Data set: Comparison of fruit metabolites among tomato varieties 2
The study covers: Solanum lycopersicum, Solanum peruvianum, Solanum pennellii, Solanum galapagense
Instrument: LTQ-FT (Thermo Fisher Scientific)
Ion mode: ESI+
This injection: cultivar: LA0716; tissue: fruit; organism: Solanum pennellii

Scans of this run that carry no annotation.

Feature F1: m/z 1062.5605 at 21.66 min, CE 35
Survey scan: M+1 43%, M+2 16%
378.375:6 396.352:6 414.411:6 558.380:5 576.420:9 882.576:3 900.544:12 1044.490:100

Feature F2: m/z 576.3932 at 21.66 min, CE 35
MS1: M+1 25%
253.201:9 271.263:2 558.407:100 559.463:3

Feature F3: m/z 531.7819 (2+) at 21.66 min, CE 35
293.245:23 331.175:12 349.241:12 351.247:7 365.746:8 369.106:12 385.080:11 389.473:7 414.238:8 427.914:11 441.086:11 450.341:11 451.059:8 477.374:23 500.207:8 513.101:31 514.203:34 522.371:100 565.470:9 659.622:7 714.600:8 715.470:8

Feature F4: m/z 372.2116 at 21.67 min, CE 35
134.148:15 215.109:13 239.263:14 270.173:17 291.315:20 298.080:15 302.300:13 312.169:17 318.035:54 320.658:22 321.715:98 324.404:27 337.030:14 340.241:30 344.374:15 345.275:13 347.770:13 350.084:14 352.030:95 354.313:100 355.151:48 358.927:13

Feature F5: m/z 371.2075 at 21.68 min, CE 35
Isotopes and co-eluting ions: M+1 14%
151.152:2 173.169:5 191.138:42 209.116:100 293.320:3 296.367:4 297.198:2 321.255:3 323.182:25 325.140:4 351.841:3 353.113:18 354.149:2

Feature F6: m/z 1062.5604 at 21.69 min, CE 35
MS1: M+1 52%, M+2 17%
378.367:4 396.329:9 414.357:9 558.378:4 576.486:6 738.524:3 882.546:5 900.495:13 1044.511:100

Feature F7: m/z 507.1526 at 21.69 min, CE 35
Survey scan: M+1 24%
176.943:13 280.091:10 324.337:30 325.261:33 332.001:11 342.126:35 345.236:39 380.185:10 380.911:12 386.248:14 395.670:10 435.135:18 439.200:11 447.266:20 459.423:15 463.098:21 471.217:37 478.999:24 482.427:51 486.326:30 488.799:11 489.448:100

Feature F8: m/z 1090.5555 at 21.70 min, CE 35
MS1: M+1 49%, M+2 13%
412.384:3 574.374:2 898.478:2 1030.415:100 1072.447:8

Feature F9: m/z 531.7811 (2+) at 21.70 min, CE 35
187.223:11 222.025:9 244.121:9 266.877:21 293.244:17 348.528:25 368.988:16 377.020:26 388.991:9 399.669:10 416.574:14 470.712:15 484.765:9 495.075:15 501.110:12 511.792:25 512.957:100 514.224:31 515.292:17 522.470:18 574.113:15 754.272:10

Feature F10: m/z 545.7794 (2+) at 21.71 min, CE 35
157.251:6 171.228:5 183.064:4 219.322:5 221.271:7 251.295:7 253.291:100 254.088:6 271.174:93 272.175:12 325.232:5 365.098:10 378.959:5 383.069:36 384.215:9 399.724:6 433.027:53 434.185:7 509.170:6 527.114:21 528.283:7 589.632:7

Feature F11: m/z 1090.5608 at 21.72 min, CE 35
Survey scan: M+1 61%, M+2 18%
412.444:3 574.432:3 898.445:3 1012.491:2 1030.414:100 1072.484:10

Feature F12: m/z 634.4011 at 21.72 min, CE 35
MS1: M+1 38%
545.267:9 574.345:100 616.416:4

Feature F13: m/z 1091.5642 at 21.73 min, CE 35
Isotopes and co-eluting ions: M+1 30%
412.321:2 1031.388:100 1073.523:8

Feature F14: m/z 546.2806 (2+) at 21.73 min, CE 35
157.061:7 197.367:11 225.225:6 251.313:7 253.185:92 254.284:70 255.813:7 271.188:100 272.244:97 323.574:6 364.020:7 366.236:7 383.212:8 384.241:16 433.298:20 434.286:72 479.803:6 502.360:10 528.178:8 656.013:11 656.951:6 752.202:7

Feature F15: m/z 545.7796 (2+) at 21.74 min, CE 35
157.194:5 171.130:5 197.081:6 211.248:4 221.026:4 253.253:86 254.407:8 255.297:5 271.160:100 272.175:7 347.336:5 383.110:16 384.018:4 401.077:9 429.264:4 433.196:72 472.205:4 501.923:4 509.217:4 527.070:10 528.215:6 655.717:6

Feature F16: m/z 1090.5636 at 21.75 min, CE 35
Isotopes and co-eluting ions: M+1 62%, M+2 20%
412.475:3 898.488:2 1012.475:2 1030.436:100 1072.548:8

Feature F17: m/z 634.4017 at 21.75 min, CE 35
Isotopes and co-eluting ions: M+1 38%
433.150:2 545.184:9 574.357:100 616.403:5

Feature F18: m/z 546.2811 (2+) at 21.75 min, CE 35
158.197:6 253.269:88 254.344:56 255.229:9 256.252:9 271.165:100 272.258:64 373.091:9 383.258:9 384.040:10 433.307:35 434.133:39 465.549:13 473.134:7 475.577:9 480.009:16 528.470:11 533.200:6 565.633:6 590.771:7 656.461:10 752.065:7

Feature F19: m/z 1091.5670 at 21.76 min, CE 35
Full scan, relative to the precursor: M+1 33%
412.475:3 899.585:2 1030.794:18 1031.487:100 1073.500:10

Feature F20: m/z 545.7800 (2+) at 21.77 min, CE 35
157.061:7 253.320:99 254.261:7 255.076:10 262.819:4 271.225:100 278.717:4 383.170:10 384.248:6 433.182:52 434.130:4 464.453:6 472.248:6 479.084:9 497.758:5 502.288:6 527.297:8 528.398:7 533.089:5 589.541:8 655.542:4 656.220:9

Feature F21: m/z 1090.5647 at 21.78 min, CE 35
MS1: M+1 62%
412.363:4 574.446:3 898.510:3 1012.555:2 1030.396:100 1072.546:9

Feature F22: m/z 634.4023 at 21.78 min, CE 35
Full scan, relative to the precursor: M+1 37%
545.298:9 574.333:100 616.376:4

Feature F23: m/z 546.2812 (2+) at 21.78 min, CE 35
157.236:8 174.165:7 197.182:6 219.285:6 253.227:100 254.199:69 271.286:79 272.268:87 281.098:5 296.291:5 348.445:9 405.058:9 433.184:22 434.335:65 480.032:21 483.669:13 508.526:6 510.219:5 527.522:7 625.538:11 655.711:11 1022.125:9

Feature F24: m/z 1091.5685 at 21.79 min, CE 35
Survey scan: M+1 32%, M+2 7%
899.589:2 1031.425:100 1073.542:9

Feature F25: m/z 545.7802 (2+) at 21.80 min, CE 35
157.201:8 159.304:5 171.055:6 197.169:11 221.676:5 253.227:100 255.238:8 266.984:5 271.116:85 272.266:21 287.230:7 365.364:12 366.218:7 383.167:27 384.398:15 401.258:10 433.141:47 479.615:13 480.415:6 509.211:10 527.128:15 532.218:5

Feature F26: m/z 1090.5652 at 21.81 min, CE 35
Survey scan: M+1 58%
412.407:3 574.389:3 898.441:3 1030.405:100 1072.548:8

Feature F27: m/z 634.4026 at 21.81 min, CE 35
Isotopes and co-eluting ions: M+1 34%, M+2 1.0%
545.283:9 574.358:100 616.294:4

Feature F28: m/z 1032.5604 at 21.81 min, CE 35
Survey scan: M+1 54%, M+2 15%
378.419:3 396.449:7 414.410:9 558.536:3 576.440:7 870.513:5 900.498:12 1014.504:100 1015.451:2

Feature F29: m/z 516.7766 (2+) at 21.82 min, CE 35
185.295:23 194.402:19 201.348:66 221.373:26 251.234:34 273.183:15 281.505:22 309.023:18 342.204:100 354.475:91 380.560:48 404.504:45 412.975:23 414.417:60 433.168:26 456.564:25 460.393:26 470.412:38 472.777:43 489.348:18 514.444:43 723.531:16

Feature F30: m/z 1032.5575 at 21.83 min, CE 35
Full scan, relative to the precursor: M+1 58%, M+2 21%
378.405:4 396.450:7 414.383:9 558.344:4 576.433:7 870.449:4 900.411:10 1014.443:100

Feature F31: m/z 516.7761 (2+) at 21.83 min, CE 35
162.033:14 175.053:17 200.274:43 239.307:25 249.155:17 250.201:13 267.400:18 273.465:27 283.267:17 334.495:35 337.557:48 354.457:100 355.462:13 368.405:15 422.071:28 460.142:22 485.008:19 486.253:22 498.440:21 499.593:20 501.236:52 841.564:44

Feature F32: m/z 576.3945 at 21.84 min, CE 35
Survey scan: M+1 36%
253.238:11 558.422:100 559.417:6

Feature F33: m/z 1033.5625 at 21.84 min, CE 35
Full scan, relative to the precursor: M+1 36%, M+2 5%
379.433:2 396.433:4 397.311:4 414.329:5 415.360:5 576.375:4 577.369:7 871.541:4 900.672:2 901.496:9 1015.490:100

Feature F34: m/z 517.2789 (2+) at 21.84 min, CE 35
159.095:16 173.170:10 230.801:22 253.235:66 265.159:20 295.301:34 336.540:52 338.384:20 341.430:45 354.518:47 355.377:100 414.550:65 415.312:12 456.479:51 472.192:11 499.237:74 501.231:18 535.637:66 581.488:29 585.201:72

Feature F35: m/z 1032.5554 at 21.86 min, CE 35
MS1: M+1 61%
378.359:3 396.420:9 414.369:8 558.469:4 576.473:8 738.460:2 870.494:6 882.525:2 900.452:10 1014.447:100 1015.424:3

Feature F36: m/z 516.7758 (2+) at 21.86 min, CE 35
163.147:10 174.277:9 213.196:6 279.580:19 336.750:9 337.532:19 352.230:10 354.315:100 372.235:20 403.338:23 414.291:11 456.420:27 498.324:18 501.386:9 502.216:24 707.374:16

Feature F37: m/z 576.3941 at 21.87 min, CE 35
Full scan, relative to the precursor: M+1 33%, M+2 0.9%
253.292:9 558.413:100 559.502:6

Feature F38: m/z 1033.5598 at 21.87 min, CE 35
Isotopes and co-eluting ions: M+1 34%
397.487:5 414.380:6 415.375:4 559.514:3 576.563:5 577.413:5 871.504:3 901.616:10 1015.433:100 1016.545:2

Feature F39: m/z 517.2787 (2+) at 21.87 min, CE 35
168.114:55 198.335:36 279.124:17 354.356:100 355.400:74 373.247:58 445.210:50 471.419:15 486.646:35 489.167:30 499.576:17

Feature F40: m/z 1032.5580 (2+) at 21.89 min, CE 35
378.456:4 396.404:7 414.447:7 558.438:2 576.557:8 870.559:4 900.477:8 1014.482:100 1015.483:2

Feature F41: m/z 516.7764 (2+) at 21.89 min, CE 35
197.363:28 211.173:16 229.068:59 279.403:21 285.199:24 316.237:19 354.510:100 358.123:11 375.436:44 425.294:20 443.092:23 484.257:26 498.072:31 499.417:51 500.463:25 501.341:29 507.811:36

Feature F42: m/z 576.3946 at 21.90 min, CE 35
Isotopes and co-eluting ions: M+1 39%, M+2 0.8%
253.186:7 271.237:3 558.358:100 559.445:5

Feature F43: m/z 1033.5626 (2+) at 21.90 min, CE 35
379.379:3 396.434:2 397.404:3 414.291:4 415.413:4 576.418:2 577.391:4 871.523:2 901.585:8 1015.447:100

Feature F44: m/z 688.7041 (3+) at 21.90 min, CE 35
251.179:15 253.290:84 288.155:13 358.846:21 364.474:29 403.208:47 407.306:32 412.132:65 514.900:27 527.098:65 558.462:36 574.770:39 576.219:100 606.881:29 628.112:65 643.512:89 645.577:41 653.594:42 671.393:41

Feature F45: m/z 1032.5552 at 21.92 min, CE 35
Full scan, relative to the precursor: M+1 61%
378.321:3 396.304:7 414.430:9 558.420:2 576.497:6 870.440:5 900.473:7 1014.487:100

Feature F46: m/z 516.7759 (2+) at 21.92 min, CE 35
195.367:15 235.421:12 300.531:19 315.308:12 322.445:3 335.589:4 354.245:100 355.256:35 425.917:12 435.099:4 454.162:3 456.598:18 486.417:4 490.496:10 498.553:17

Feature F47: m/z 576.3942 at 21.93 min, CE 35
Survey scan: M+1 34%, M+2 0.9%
253.258:10 271.177:3 558.397:100 559.450:6

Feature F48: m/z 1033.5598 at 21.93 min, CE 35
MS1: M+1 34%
379.452:3 396.397:5 397.368:3 414.325:5 415.402:7 559.364:2 576.487:4 577.454:7 871.409:4 901.044:8 901.710:5 1015.440:100 1016.486:3

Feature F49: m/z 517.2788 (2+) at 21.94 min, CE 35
186.207:4 202.089:6 252.923:6 255.249:13 273.146:9 354.364:100 355.386:28 376.933:13 433.465:9 499.456:12 502.649:19 713.660:4

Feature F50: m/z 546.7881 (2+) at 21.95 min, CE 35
174.816:7 182.348:8 185.262:7 198.134:5 209.530:22 211.185:12 243.163:5 255.385:100 273.267:8 291.261:9 297.879:4 363.404:4 384.064:6 394.433:4 396.408:23 414.538:5 433.146:10 435.165:44 456.387:19 528.174:62 529.350:10 767.740:5

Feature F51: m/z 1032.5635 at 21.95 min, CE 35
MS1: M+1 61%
378.355:4 396.329:11 414.469:18 558.364:7 576.392:17 738.413:3 852.434:3 870.495:6 900.496:13 1014.454:100 1015.646:4

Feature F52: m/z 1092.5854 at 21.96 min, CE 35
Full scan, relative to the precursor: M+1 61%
414.341:2 1032.464:100 1074.562:7

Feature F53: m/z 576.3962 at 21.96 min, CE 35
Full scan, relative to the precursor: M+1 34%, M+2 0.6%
253.230:8 271.202:2 396.323:2 547.380:2 558.375:100 559.371:4

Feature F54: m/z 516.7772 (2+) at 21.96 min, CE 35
185.996:10 271.632:19 354.390:100 355.342:14 377.536:15 426.589:11 451.281:10 456.707:21

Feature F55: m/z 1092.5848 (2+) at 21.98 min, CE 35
414.437:2 1032.529:100 1074.544:8

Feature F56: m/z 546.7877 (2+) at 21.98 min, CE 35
161.356:24 209.192:9 211.083:20 254.183:7 255.354:100 273.398:19 297.965:16 361.352:18 412.339:19 413.318:14 414.297:13 435.300:59 528.383:67 529.599:7

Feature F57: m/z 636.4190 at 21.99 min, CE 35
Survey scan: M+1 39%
435.250:3 547.196:8 576.393:100 618.483:5

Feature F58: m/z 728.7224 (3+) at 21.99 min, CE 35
255.487:33 280.259:100 685.632:33

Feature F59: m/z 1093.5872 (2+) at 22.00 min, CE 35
1032.570:15 1033.482:100 1075.532:8

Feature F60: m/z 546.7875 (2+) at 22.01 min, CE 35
204.371:5 213.174:2 222.336:4 255.270:100 273.274:6 405.604:6 412.665:20 414.471:25 433.304:2 435.415:68 456.638:4 457.260:6 460.186:18 465.504:8 487.321:2 528.365:36

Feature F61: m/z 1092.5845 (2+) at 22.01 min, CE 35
1014.464:2 1032.440:100 1074.467:7

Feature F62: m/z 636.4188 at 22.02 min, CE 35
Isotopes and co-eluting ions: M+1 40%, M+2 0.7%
435.300:3 547.262:10 576.372:100 618.426:4

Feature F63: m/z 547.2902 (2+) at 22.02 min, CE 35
199.357:3 255.152:82 273.249:31 435.340:100 481.039:2 528.556:4 529.342:9
